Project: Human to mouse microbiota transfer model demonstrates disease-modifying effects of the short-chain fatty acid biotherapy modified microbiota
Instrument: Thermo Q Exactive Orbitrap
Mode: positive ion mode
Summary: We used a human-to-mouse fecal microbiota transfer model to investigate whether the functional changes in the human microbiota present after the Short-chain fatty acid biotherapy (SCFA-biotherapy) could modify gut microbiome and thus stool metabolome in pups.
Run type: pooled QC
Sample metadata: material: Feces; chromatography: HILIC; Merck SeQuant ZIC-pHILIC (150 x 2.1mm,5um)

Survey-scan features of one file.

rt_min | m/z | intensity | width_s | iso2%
7.65 | 351.2509 | 6.7e6 | 5 | -
7.65 | 227.6778 | 3.6e6 | 5 | -
7.65 | 151.0969 | 3.1e6 | 6 | -
7.65 | 510.3932 | 2.6e6 | 5 | -
7.65 | 518.3230 | 1.9e6 | 5 | -
7.65 | 508.3769 | 1.8e6 | 5 | -
7.65 | 656.4171 | 1.8e6 | 5 | -
7.65 | 244.1913 | 1.6e6 | 6 | -
7.67 | 340.2601 | 4.7e8 | 6 | -
7.67 | 679.5123 | 1.9e8 | 5 | 10
7.67 | 496.3412 | 1.6e7 | 5 | -
7.67 | 453.8461 | 1.3e7 | 6 | -
7.67 | 134.0815 | 1.2e7 | 5 | -
7.67 | 599.4026 | 4.8e6 | 5 | -
7.67 | 482.3615 | 4.5e6 | 5 | -
7.67 | 454.2947 | 4.3e6 | 5 | -
7.67 | 480.3465 | 4.3e6 | 5 | -
7.67 | 466.3290 | 3.9e6 | 5 | -
7.67 | 175.0873 | 3.8e6 | 5 | -
7.67 | 410.2409 | 3.4e6 | 5 | -
7.67 | 231.1710 | 3.1e6 | 4 | -
7.67 | 520.3408 | 2.7e6 | 5 | -
7.67 | 480.3094 | 2.6e6 | 5 | -
7.67 | 242.2850 | 2.5e6 | 7 | -
7.67 | 482.3247 | 2.1e6 | 5 | -
7.67 | 252.1447 | 2.0e6 | 5 | -
7.67 | 85.0641 | 1.5e6 | 6 | -
7.68 | 123.0556 | 2.0e8 | 4 | -
7.68 | 298.0975 | 5.9e7 | 5 | 3
7.68 | 530.2835 | 5.8e7 | 4 | 6
7.68 | 355.0642 | 5.1e7 | 4 | 3
7.68 | 476.2515 | 5.0e7 | 4 | 4
7.68 | 203.1398 | 1.8e7 | 5 | -
7.68 | 297.1565 | 1.7e7 | 4 | -
7.68 | 229.1554 | 1.7e7 | 5 | -
7.68 | 198.0768 | 1.1e7 | 5 | -
7.68 | 442.2673 | 1.0e7 | 4 | -
7.68 | 170.0930 | 7.5e6 | 4 | -
7.68 | 230.1029 | 7.2e6 | 5 | -
7.68 | 374.1820 | 7.2e6 | 4 | -
